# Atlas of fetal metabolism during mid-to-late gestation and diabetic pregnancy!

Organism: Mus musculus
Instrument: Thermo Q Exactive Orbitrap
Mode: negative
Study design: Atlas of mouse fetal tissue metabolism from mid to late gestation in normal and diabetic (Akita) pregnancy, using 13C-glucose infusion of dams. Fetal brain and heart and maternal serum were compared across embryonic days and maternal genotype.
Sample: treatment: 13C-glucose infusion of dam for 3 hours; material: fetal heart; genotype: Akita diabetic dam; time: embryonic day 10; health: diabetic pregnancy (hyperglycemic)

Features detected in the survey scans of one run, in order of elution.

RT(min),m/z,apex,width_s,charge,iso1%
9.92,476.818,1.6e4,14,-,-
9.92,574.794,1.4e4,14,-,-
9.92,205.034,1.4e4,44,-,-
9.98,303.082,4.9e5,17,1,12
9.98,174.945,1.6e5,51,-,-
9.98,198.916,1.1e5,54,-,-
9.98,434.862,1.1e5,44,-,-
9.98,215.055,8.6e4,21,-,-
9.98,285.071,7.2e4,17,-,-
9.98,428.014,3.7e4,41,-,-
9.98,554.821,3.3e4,24,-,-
9.98,525.991,3.2e4,44,-,-
9.98,249.014,2.9e4,47,-,-
9.98,259.012,2.8e4,24,-,-
9.98,623.967,2.7e4,47,-,-
9.98,180.003,2.6e4,17,-,-
9.98,652.798,2.5e4,30,-,-
9.98,233.029,2.3e4,34,-,-
9.98,643.114,2.2e4,17,-,-
9.98,314.879,2.1e4,21,-,-
9.98,192.918,2.0e4,27,-,-
9.98,352.860,1.8e4,27,-,-
10.04,326.979,2.6e5,17,-,-
10.04,168.980,2.6e5,21,-,-
10.04,154.973,2.4e5,17,-,-
10.04,146.044,1.9e5,17,-,-
10.04,336.886,1.3e5,37,-,-
10.04,288.082,1.2e5,21,-,-
10.04,252.951,8.4e4,17,-,-
10.04,281.069,8.0e4,17,-,-
10.04,424.956,7.4e4,14,-,-
10.04,238.909,7.0e4,31,-,-
10.04,158.942,6.7e4,31,-,-
10.04,222.998,6.2e4,24,-,-
10.04,210.990,5.9e4,21,-,-
10.04,249.998,4.6e4,24,-,-
10.04,220.898,4.5e4,34,-,-
10.04,223.023,3.7e4,21,-,-
10.04,213.014,3.6e4,38,-,-
10.04,286.012,3.5e4,34,-,-
10.04,232.901,3.4e4,58,-,-
10.04,493.998,3.3e4,17,-,-
10.04,456.845,3.1e4,27,-,-
10.04,121.003,2.8e4,14,-,-
10.04,260.891,2.6e4,24,-,-
10.04,217.034,2.5e4,28,-,-
10.04,142.979,2.5e4,31,-,-
10.04,261.148,2.1e4,356,-,-
10.04,358.867,2.0e4,21,-,-
10.04,276.894,2.0e4,34,-,-
10.04,254.874,1.9e4,27,-,-
10.04,134.924,1.9e4,34,-,-
10.04,125.023,1.9e4,27,-,-
10.04,309.059,1.8e4,47,-,-
10.04,272.923,1.8e4,34,-,-
10.04,252.923,1.7e4,17,-,-
10.04,591.974,1.6e4,14,-,-
10.04,224.914,1.6e4,14,-,-
10.04,206.045,1.4e4,27,-,-
10.04,294.904,1.3e4,21,-,-
10.09,182.008,2.7e5,24,-,-
10.09,338.065,2.2e5,17,-,-
10.09,190.034,1.9e5,17,-,-
10.09,298.962,1.6e5,21,-,-
10.09,298.045,5.1e4,24,-,-
10.09,154.013,4.4e4,21,-,-
10.09,184.966,4.4e4,70,-,-
10.09,409.006,4.1e4,21,-,-
10.09,213.002,3.7e4,21,-,-
10.09,505.074,3.4e4,14,-,-
10.09,418.003,2.9e4,10,-,-
10.09,405.126,2.8e4,27,-,-
10.09,396.021,2.6e4,21,-,-
10.09,219.013,2.4e4,21,-,-
10.09,187.023,2.1e4,24,-,-
10.09,247.081,2.1e4,21,-,-
10.09,245.065,2.1e4,27,-,-
10.09,206.030,2.0e4,21,-,-
10.09,515.979,1.9e4,14,-,-
10.09,114.018,1.8e4,136,-,-
10.09,178.013,1.8e4,27,-,-
10.09,169.086,1.6e4,234,-,-
10.15,209.029,3.0e5,21,-,-
10.15,289.066,2.5e5,17,-,-
10.15,165.039,1.2e5,24,-,-
10.15,387.043,1.1e5,17,-,-
10.15,307.150,9.9e4,34,1,19
10.15,217.070,4.8e4,21,-,-
10.15,122.966,2.2e4,31,-,-
10.15,144.028,2.1e4,14,-,-
10.15,228.013,1.9e4,17,-,-
10.15,250.021,1.8e4,14,-,-
10.15,141.090,1.5e4,328,-,-
10.21,709.118,3.8e5,17,1,28
10.21,633.124,1.4e5,17,1,25
10.21,731.100,1.3e5,17,1,28
10.21,807.095,8.5e4,14,1,29
10.21,829.076,7.4e4,17,-,-
10.21,112.986,6.9e4,17,-,-
10.21,271.056,4.7e4,17,-,-
